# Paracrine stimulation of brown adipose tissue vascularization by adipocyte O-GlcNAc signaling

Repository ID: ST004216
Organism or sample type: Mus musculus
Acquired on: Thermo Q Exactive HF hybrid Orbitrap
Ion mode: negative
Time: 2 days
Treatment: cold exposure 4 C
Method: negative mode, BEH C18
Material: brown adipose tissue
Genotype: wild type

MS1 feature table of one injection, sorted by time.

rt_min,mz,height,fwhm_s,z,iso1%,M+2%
0.11,101.0244,9.1e4,4,-,-,-
0.12,161.0457,9.0e4,10,-,-,-
0.12,145.9418,2.4e4,31,-,-,-
0.12,145.0507,1.5e4,4,-,-,-
0.13,101.0244,9.2e4,6,-,-,-
0.13,146.9614,6.4e4,8,-,-,-
0.15,146.9661,2.9e5,5,-,-,-
0.19,75.0087,3.0e5,8,-,-,-
0.19,145.0507,1.6e4,4,-,-,-
0.21,88.9880,1.2e5,10,-,-,-
0.21,126.9052,1.2e5,4,-,-,-
0.22,146.9614,6.2e4,14,-,-,-
0.27,146.9661,2.8e5,7,-,-,-
0.27,101.0244,1.0e5,6,-,-,-
0.28,112.9857,6.8e4,2,-,-,-
0.29,179.0561,1.3e4,5,-,-,-
0.31,112.9857,6.3e4,16,-,-,-
0.31,105.0193,4.1e4,5,-,-,-
0.32,146.9660,2.9e5,4,-,-,-
0.32,130.0874,7.4e4,6,-,-,-
0.32,124.0404,6.5e4,8,-,-,-
0.34,191.9463,6.6e4,24,-,-,-
0.38,145.0507,1.5e4,10,-,-,-
0.39,75.0087,3.3e5,3,-,-,-
0.39,88.9880,1.1e5,11,-,-,-
0.42,75.0087,2.9e5,9,-,-,-
0.45,88.9880,9.7e4,2,-,-,-
0.45,101.0244,9.5e4,2,-,-,-
0.45,103.0401,2.6e4,12,-,-,-
0.50,146.9661,2.8e5,3,-,-,-
0.50,129.9759,2.7e4,10,-,-,-
0.51,146.9614,5.9e4,10,-,-,-
0.51,134.0473,1.5e4,19,-,-,-
0.53,145.0507,1.5e4,5,-,-,-
0.54,308.0986,1.5e4,3,-,-,-
0.54,172.9580,1.3e4,2,-,-,-
0.56,219.0116,2.3e5,2,-,-,-
0.56,96.9596,9.0e4,2,-,-,-
0.56,217.0159,8.7e4,2,-,-,-
0.56,85.0291,2.7e4,3,-,-,-
0.56,587.0971,2.7e4,3,-,-,-
0.57,71.0137,2.5e5,2,-,-,-
0.57,161.0063,1.8e5,2,-,-,-
0.57,497.0646,8.2e4,3,1,21,-
0.57,399.0096,7.2e4,3,-,-,-
0.57,426.0778,6.7e4,3,2,28,-
0.57,303.0830,6.0e4,5,-,-,-
0.57,72.9928,5.0e4,3,-,-,-
0.57,250.0024,4.0e4,5,-,-,-
0.57,285.0722,2.2e4,3,-,-,-
0.57,853.1677,1.6e4,2,-,-,-
0.58,332.0304,2.4e5,2,-,-,-
0.58,87.0087,2.3e5,3,-,-,-
0.58,78.9586,1.6e5,2,-,-,-
0.58,273.0013,1.6e5,3,-,-,-
0.58,372.9844,1.5e5,2,-,-,-
0.58,388.0646,1.3e5,3,-,-,-
0.58,349.0218,7.8e4,2,-,-,-
0.58,374.0489,6.3e4,2,-,-,-
0.58,331.9477,5.4e4,3,-,-,-
0.58,216.9664,4.8e4,2,-,-,-
0.58,395.0878,4.8e4,2,-,-,-
0.58,179.0197,2.8e4,2,-,-,-
0.58,84.7486,2.3e4,2,-,-,-
0.58,289.0673,2.3e4,2,-,-,-
0.59,133.0237,2.8e5,3,-,-,-
0.59,116.9829,2.1e5,3,-,-,-
0.59,133.0066,2.0e5,4,-,-,-
0.59,168.9812,1.5e5,3,-,-,-
0.59,184.9856,1.1e5,4,-,-,-
0.59,133.0052,1.1e5,3,-,-,-
0.59,346.0542,8.1e4,3,-,-,-
0.59,154.9751,7.7e4,4,-,-,-
0.59,261.0723,7.3e4,4,-,-,-
0.59,364.0819,5.7e4,2,-,-,-
0.59,247.0568,4.5e4,3,-,-,-
0.59,229.0462,2.6e4,2,-,-,-
0.60,158.9254,3.5e5,4,-,-,-
0.60,98.9558,3.2e5,3,-,-,-
0.60,195.9919,2.9e5,3,-,-,-
0.60,271.9994,2.5e5,3,-,-,-
0.60,387.0002,1.5e5,2,-,-,-
0.60,387.0809,1.5e5,4,-,-,-
0.60,316.0435,1.2e5,3,-,-,-
0.60,350.0315,9.8e4,2,-,-,-
0.60,240.0180,8.0e4,3,-,-,-
0.60,204.9987,5.2e4,3,-,-,-
0.60,236.0232,4.0e4,3,-,-,-
0.61,629.1357,3.5e5,3,1,26,-
0.61,319.0432,3.3e5,3,-,-,-
0.61,88.9880,3.2e5,4,-,-,-
0.61,168.9907,2.9e5,4,-,-,-
0.61,199.0011,2.7e5,3,-,-,-
0.61,230.9908,2.7e5,3,-,-,-
0.61,152.0023,1.9e5,5,-,-,-
0.61,549.0612,1.6e5,2,-,-,-
0.61,132.0332,1.3e5,2,-,-,-
0.61,392.0764,1.1e5,3,-,-,-
0.61,330.0591,9.9e4,3,-,-,-
0.61,549.1439,9.7e4,2,-,-,-
